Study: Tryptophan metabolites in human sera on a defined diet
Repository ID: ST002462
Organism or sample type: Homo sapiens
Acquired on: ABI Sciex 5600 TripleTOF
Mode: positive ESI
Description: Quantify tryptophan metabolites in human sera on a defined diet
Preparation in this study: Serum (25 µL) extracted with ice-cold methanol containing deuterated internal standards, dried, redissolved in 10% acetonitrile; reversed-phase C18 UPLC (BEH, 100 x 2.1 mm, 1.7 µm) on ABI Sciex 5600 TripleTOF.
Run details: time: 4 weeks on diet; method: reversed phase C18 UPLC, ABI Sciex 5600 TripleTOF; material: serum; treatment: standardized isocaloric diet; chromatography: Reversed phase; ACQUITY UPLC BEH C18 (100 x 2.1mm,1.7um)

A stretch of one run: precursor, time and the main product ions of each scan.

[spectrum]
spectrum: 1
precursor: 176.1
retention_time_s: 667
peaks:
picco 55.9: 100
picco 72.9: 60
picco 86.9: 52

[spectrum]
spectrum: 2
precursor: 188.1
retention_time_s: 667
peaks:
picco 55.0: 15
picco 55.0: 44
picco 55.9: 37
picco 56.0: 30
picco 56.9: 15
picco 72.9: 17
picco 83.0: 67
picco 92.0: 9
picco 92.0: 28
picco 93.0: 100
picco 106.0: 61
picco 142.1: 12
picco 146.8: 24
picco 188.0: 27
picco 188.0: 41
picco 188.0: 14

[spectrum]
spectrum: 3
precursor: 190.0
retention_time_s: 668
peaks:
picco 55.9: 88
picco 72.9: 100
picco 77.0: 77

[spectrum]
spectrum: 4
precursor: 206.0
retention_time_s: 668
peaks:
picco 206.1: 100

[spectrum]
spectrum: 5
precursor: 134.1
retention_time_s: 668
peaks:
picco 51.0: 9
picco 57.9: 9
picco 64.9: 100
picco 74.9: 64
picco 92.9: 36
picco 115.9: 27
picco 134.0: 65
picco 134.0: 29

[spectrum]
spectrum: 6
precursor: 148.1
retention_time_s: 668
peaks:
picco 77.0: 69
picco 91.0: 100
picco 102.0: 26
picco 148.0: 64

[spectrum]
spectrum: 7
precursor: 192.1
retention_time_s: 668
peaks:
picco 55.9: 14
picco 56.9: 7
picco 91.0: 90
picco 92.0: 18
picco 119.0: 100

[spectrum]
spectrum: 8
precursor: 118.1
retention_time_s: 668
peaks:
picco 55.9: 48
picco 57.9: 12
picco 57.9: 7
picco 58.0: 73
picco 58.9: 7
picco 59.0: 23
picco 59.9: 54
picco 71.9: 13
picco 71.9: 8
picco 72.9: 100
picco 76.9: 12
picco 76.9: 11
picco 89.9: 9
picco 118.0: 14

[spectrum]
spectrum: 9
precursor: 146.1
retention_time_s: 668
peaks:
picco 55.0: 9
picco 55.9: 100
picco 59.9: 56
picco 72.9: 62
picco 86.9: 34
picco 100.9: 24

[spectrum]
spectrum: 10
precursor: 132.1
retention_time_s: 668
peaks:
picco 55.9: 27
picco 62.9: 96
picco 62.9: 39
picco 71.9: 11
picco 72.9: 76
picco 73.9: 100
picco 90.9: 26
picco 103.9: 27
picco 113.9: 57

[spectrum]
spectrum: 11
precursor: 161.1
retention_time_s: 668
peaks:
picco 55.9: 60
picco 57.9: 70
picco 71.9: 74
picco 72.9: 69
picco 74.9: 70
picco 84.9: 69
picco 91.0: 22
picco 98.9: 23
picco 133.0: 100

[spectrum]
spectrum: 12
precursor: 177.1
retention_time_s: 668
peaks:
picco 55.9: 100
picco 56.9: 19
picco 71.9: 11
picco 71.9: 15
picco 72.9: 68
picco 73.9: 18
picco 83.9: 4
picco 91.0: 8
picco 96.9: 34
picco 96.9: 6
picco 107.0: 9
picco 112.9: 14
picco 115.0: 9
picco 117.9: 49
picco 117.9: 9
picco 128.9: 5
picco 135.9: 10
picco 135.9: 5
picco 147.0: 5
picco 149.0: 21
picco 158.9: 16
